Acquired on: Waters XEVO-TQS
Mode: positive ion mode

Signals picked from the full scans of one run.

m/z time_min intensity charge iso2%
337.063 14.77 1.3e8 - -
336.999 14.77 1.3e8 - -
336.935 14.77 1.3e8 - -
337.191 14.77 1.3e8 - -
337.383 14.77 1.3e8 - -
337.319 14.77 1.3e8 - -
337.255 14.77 1.3e8 - -
336.871 14.79 1.3e8 - -
336.807 14.79 1.3e8 - -
337.511 14.79 1.3e8 - -
337.447 14.79 1.3e8 - -
337.575 14.79 1.3e8 - -
336.743 14.79 1.3e8 - -
337.639 14.80 1.3e8 - -
364.980 14.80 1.3e8 - -
364.916 14.80 1.3e8 - -
337.703 14.82 1.3e8 - -
338.408 14.84 1.3e8 - -
338.344 14.84 1.3e8 - -
338.280 14.84 1.3e8 - -
338.216 14.84 1.3e8 - -
338.152 14.84 1.3e8 - -
338.087 14.84 1.3e8 - -
338.023 14.84 1.3e8 - -
337.959 14.84 1.3e8 - -
337.895 14.84 1.3e8 - -
337.831 14.84 1.3e8 - -
337.767 14.84 1.3e8 - -
338.536 14.85 1.3e8 - -
338.472 14.85 1.3e8 - -
139.257 14.85 1.3e8 - -
139.193 14.85 1.3e8 - -
139.129 14.85 1.3e8 - -
139.065 14.85 1.3e8 - -
139.001 14.85 1.3e8 - -
138.937 14.85 1.3e8 - -
138.873 14.85 1.3e8 - -
336.679 14.85 1.3e8 - -
139.321 14.87 1.3e8 - -
138.809 14.87 1.3e8 - -
138.745 14.87 1.3e8 - -
365.108 14.87 1.3e8 - -
120.557 14.87 6.2e7 - -
121.070 14.89 1.3e8 - -
121.134 14.89 1.3e8 - -
138.681 14.89 1.3e8 - -
121.262 14.89 1.3e8 - -
120.877 14.89 1.3e8 - -
121.326 14.89 1.3e8 - -
120.749 14.89 1.3e8 - -
139.449 14.89 1.2e8 - -
120.685 14.89 1.2e8 - -
69.066 14.89 1.1e8 - -
69.130 14.89 1.1e8 - -
121.390 14.89 1.1e8 - -
68.938 14.89 1.1e8 - -
120.621 14.89 9.6e7 - -
69.258 14.89 9.4e7 - -
68.618 14.89 8.6e7 - -
121.454 14.89 6.7e7 - -
120.941 14.90 1.3e8 - -
120.813 14.90 1.3e8 - -
139.513 14.90 8.0e7 - -
365.300 14.92 1.3e8 - -
365.236 14.92 1.3e8 - -
139.385 14.92 1.3e8 - -
336.679 14.92 1.3e8 - -
364.980 14.92 1.3e8 - -
365.044 14.92 1.3e8 - -
138.617 14.92 1.3e8 - -
338.664 14.92 1.3e8 - -
336.615 14.92 1.1e8 - -
68.746 14.92 1.1e8 - -
97.118 14.92 1.1e8 - -
338.728 14.92 1.0e8 - -
96.861 14.92 9.6e7 - -
138.553 14.92 9.3e7 - -
96.797 14.92 9.0e7 - -
69.322 14.92 7.8e7 - -
338.792 14.92 7.6e7 - -
339.112 14.92 6.3e7 - -
338.856 14.92 6.2e7 - -
338.600 14.94 1.3e8 - -
364.852 14.94 1.3e8 - -
364.916 14.94 1.3e8 - -
97.053 14.94 1.1e8 - -
97.246 14.94 1.1e8 - -
68.810 14.94 1.1e8 - -
185.238 14.94 1.1e8 - -
97.182 14.94 1.1e8 - -
69.002 14.94 1.1e8 - -
68.874 14.94 1.0e8 - -
96.989 14.94 1.0e8 - -
69.194 14.94 1.0e8 - -
96.925 14.94 1.0e8 - -
184.981 14.94 1.0e8 - -
68.682 14.94 1.0e8 - -
185.046 14.94 1.0e8 - -
185.110 14.94 1.0e8 - -
185.174 14.94 9.8e7 - -
184.917 14.94 9.3e7 - -
97.310 14.94 9.2e7 - -
184.853 14.94 8.9e7 - -
185.366 14.94 8.8e7 - -
185.302 14.94 8.8e7 - -
96.733 14.94 8.7e7 - -
184.789 14.94 8.2e7 - -
97.374 14.94 7.5e7 - -
184.725 14.94 7.4e7 - -
96.669 14.94 7.2e7 - -
80.978 14.94 7.1e7 - -
184.661 14.94 7.0e7 - -
185.430 14.94 6.8e7 - -
81.042 14.94 6.5e7 - -
80.850 14.94 6.5e7 - -
80.722 14.94 6.4e7 - -
81.171 14.94 6.4e7 - -
80.786 14.94 6.3e7 - -
81.107 14.94 6.2e7 - -
96.605 14.94 6.2e7 - -
92.955 14.94 6.1e7 - -
121.005 14.95 1.3e8 - -
121.198 14.95 1.3e8 - -
138.681 14.95 1.3e8 - -
68.554 14.95 6.9e7 - -
80.914 14.95 6.7e7 - -
364.980 15.02 1.3e8 - -
364.852 15.04 1.3e8 - -
365.236 15.07 1.3e8 - -
365.108 15.10 1.3e8 - -
364.916 15.10 1.3e8 - -
365.300 15.14 1.3e8 - -
364.852 15.19 1.3e8 - -
364.788 15.19 1.3e8 - -
364.852 15.27 1.3e8 - -
364.788 15.27 1.3e8 - -
365.364 15.27 1.3e8 - -
365.300 15.27 1.3e8 - -
364.916 15.27 1.3e8 - -
364.788 15.46 1.3e8 - -
365.172 15.46 1.3e8 - -
364.852 15.46 1.3e8 - -
365.300 15.46 1.3e8 - -
364.980 15.46 1.3e8 - -
364.916 15.49 1.3e8 - -
365.364 15.52 1.3e8 - -
364.724 15.54 1.3e8 - -
337.127 15.57 1.3e8 - -
337.319 15.57 1.3e8 - -
337.255 15.57 1.3e8 - -
441.174 15.57 7.7e7 - -
440.854 15.57 6.2e7 - -
364.788 15.59 1.3e8 - -
365.364 15.59 1.3e8 - -
365.236 15.71 1.3e8 - -
364.788 15.71 1.3e8 - -
364.852 15.71 1.3e8 - -
365.300 15.71 1.3e8 - -
364.980 15.71 1.3e8 - -
365.364 15.76 1.3e8 - -
364.788 15.77 1.3e8 - -
365.364 15.87 1.3e8 - -
364.788 15.94 1.3e8 - -
365.364 16.04 1.3e8 - -
364.788 16.07 1.3e8 - -
364.852 16.17 1.3e8 - -
364.916 16.17 1.3e8 - -
364.980 16.17 1.3e8 - -
365.044 16.17 1.3e8 - -
364.788 16.21 1.3e8 - -
365.300 16.21 1.3e8 - -
365.108 16.21 1.3e8 - -
365.364 16.22 1.3e8 - -
364.788 16.34 1.3e8 - -
364.916 16.44 1.3e8 - -
364.788 16.44 1.3e8 - -
365.364 16.44 1.3e8 - -
365.300 16.51 1.3e8 - -
364.852 16.51 1.3e8 - -
364.916 16.51 1.3e8 - -
365.172 16.51 1.3e8 - -
365.364 16.53 1.3e8 - -
364.788 16.54 1.3e8 - -
364.852 16.64 1.3e8 - -
393.153 16.66 1.3e8 - -
393.281 16.68 1.3e8 - -
393.217 16.68 1.3e8 - -
393.089 16.69 1.3e8 - -
393.025 16.69 1.3e8 - -
392.961 16.69 1.3e8 - -
364.724 16.69 1.3e8 - -
393.537 16.69 1.3e8 - -
393.473 16.69 1.3e8 - -
393.345 16.69 1.3e8 - -
393.409 16.69 1.3e8 - -
393.601 16.69 1.3e8 - -
393.793 16.69 8.7e7 - -
394.049 16.69 6.2e7 - -
392.897 16.71 1.3e8 - -
392.769 16.71 1.3e8 - -
